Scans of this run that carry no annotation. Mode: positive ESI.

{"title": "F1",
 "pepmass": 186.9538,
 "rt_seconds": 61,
 "peaks": {"118.9423": 100,"136.9522": 55,"116.9727": 54,"100.9283": 43,"128.9383": 39,"97.9663": 38,"118.9651": 36,"113.9684": 35,"98.9653": 25,"117.9789": 25,"116.9311": 20,"141.9592": 19,"126.9681": 17,"95.9820": 15,"114.9710": 15,"101.9823": 14,"131.9682": 14,"178.0039": 13}}

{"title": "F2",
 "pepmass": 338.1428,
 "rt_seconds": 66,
 "peaks": {"245.0738": 100,"130.0500": 49,"227.0671": 46,"217.0770": 42,"199.0741": 42,"148.0614": 34,"181.0575": 31,"298.1349": 29,"102.0568": 28,"157.0988": 20,"173.0925": 19,"246.0825": 14,"147.0827": 14,"235.0904": 13,"296.1209": 13,"139.0897": 13,"323.1452": 13,"225.0792": 12}}

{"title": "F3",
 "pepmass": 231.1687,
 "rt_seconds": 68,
 "peaks": {"116.0732": 100,"141.1015": 29,"132.0988": 27,"117.0719": 21,"188.0923": 18,"169.1562": 16,"110.0625": 14,"129.0874": 14,"113.1113": 13,"197.1517": 13,"131.9930": 12,"113.0303": 12,"198.0496": 12,"156.1036": 12,"211.1251": 11,"135.0928": 11,"152.0739": 11,"143.0366": 11}}

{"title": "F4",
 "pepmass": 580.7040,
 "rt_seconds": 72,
 "peaks": {"201.1254": 100,"147.0767": 64,"130.0470": 42,"244.1266": 29,"102.0571": 26,"228.0995": 26,"256.0975": 21,"185.0578": 18,"426.1587": 18,"466.1758": 16,"262.1019": 13,"433.1602": 13,"144.0676": 13,"203.0502": 13,"205.1297": 13,"240.1400": 12,"203.1028": 12,"343.1433": 12}}

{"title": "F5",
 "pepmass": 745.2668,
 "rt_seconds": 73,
 "peaks": {"397.1339": 100,"415.1555": 80,"328.1174": 78,"495.1195": 70,"426.0861": 57,"199.0695": 52,"510.2230": 48,"120.0797": 42,"165.1074": 35,"297.0453": 33,"311.0864": 32,"244.1225": 31,"528.2272": 29,"387.1591": 27,"259.1112": 26,"647.2584": 25,"241.0931": 24,"511.2198": 22}}

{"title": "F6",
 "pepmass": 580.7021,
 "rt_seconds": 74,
 "peaks": {"201.1204": 100,"147.0740": 62,"245.0757": 42,"199.0740": 33,"262.0992": 29,"133.0574": 29,"355.1527": 26,"256.0876": 23,"130.0533": 22,"343.1208": 22,"484.2041": 19,"101.0716": 16,"354.0717": 15,"202.1281": 15,"228.0999": 15,"309.1248": 14,"229.1196": 13,"227.0586": 13}}

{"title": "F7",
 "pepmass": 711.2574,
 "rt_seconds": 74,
 "peaks": {"413.1962": 100,"296.1165": 84,"344.1814": 80,"227.0957": 72,"321.1476": 69,"349.1447": 52,"167.0767": 46,"595.2554": 46,"613.3026": 40,"414.1955": 36,"450.1967": 35,"229.1156": 28,"397.1350": 26,"345.1763": 24,"395.1905": 23,"314.1236": 23,"577.2457": 21,"437.1928": 19}}

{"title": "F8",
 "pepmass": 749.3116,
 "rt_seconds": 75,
 "peaks": {"165.1048": 100,"276.1329": 87,"345.1532": 72,"328.1166": 70,"120.0800": 63,"147.0728": 51,"259.1063": 40,"258.1078": 31,"749.3137": 29,"415.1434": 24,"397.1398": 23,"311.1046": 22,"310.1150": 21,"346.1558": 20,"311.0835": 20,"248.1421": 19,"495.1265": 18,"241.0818": 18}}

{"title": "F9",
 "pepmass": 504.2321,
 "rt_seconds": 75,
 "peaks": {"244.0894": 100,"147.0775": 50,"133.0620": 46,"243.1369": 46,"132.1004": 45,"129.0686": 39,"241.0782": 32,"226.0728": 32,"130.0484": 29,"171.0759": 29,"197.1305": 27,"159.0731": 27,"203.0943": 26,"198.1125": 26,"245.1408": 26,"199.0661": 24,"343.1029": 23,"216.0997": 23}}

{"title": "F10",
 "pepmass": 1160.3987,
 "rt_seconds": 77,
 "peaks": {"1160.4011": 100,"1062.4513": 25,"579.2266": 23,"1063.3859": 22,"1014.3375": 20,"801.3023": 19,"672.2871": 19,"1062.3890": 19,"484.2095": 19,"1063.4376": 19,"900.3253": 18,"655.2504": 17,"582.2628": 17,"1143.4230": 17,"899.2976": 16,"540.2209": 15,"487.2415": 15,"147.0739": 15}}

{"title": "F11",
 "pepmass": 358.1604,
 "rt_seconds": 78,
 "peaks": {"156.0758": 100,"110.0736": 75,"127.0860": 59,"167.0791": 56,"129.1030": 53,"183.0772": 46,"118.0840": 43,"229.1157": 43,"255.1434": 39,"155.0814": 38,"183.1120": 36,"224.0912": 33,"227.1003": 32,"102.0592": 31,"262.1368": 30,"184.1160": 29,"154.0985": 26,"199.0730": 26}}

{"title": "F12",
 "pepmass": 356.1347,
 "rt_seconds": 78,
 "peaks": {"156.0762": 100,"183.0762": 77,"321.1548": 74,"183.1132": 58,"129.1005": 57,"350.0746": 49,"199.0642": 46,"127.0854": 44,"104.0540": 42,"110.0718": 40,"167.0820": 40,"213.0859": 38,"157.0785": 32,"102.0564": 32,"227.0990": 31,"233.0935": 28,"155.0840": 28,"339.1155": 28}}

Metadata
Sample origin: Vibrio mediterranei and Vibrio coralliilyticus
MS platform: maXis
Run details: setting: 20 °C; method: C18 reversed phase, ESI positive, maXis Q-TOF; treatment: coculture; material: bacterial culture
Data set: Metabolomes from O. patagonica - V. mediterranei - V. coralliilyticus co-cultures
Keywords: Coral, vibrio, Coral bleaching
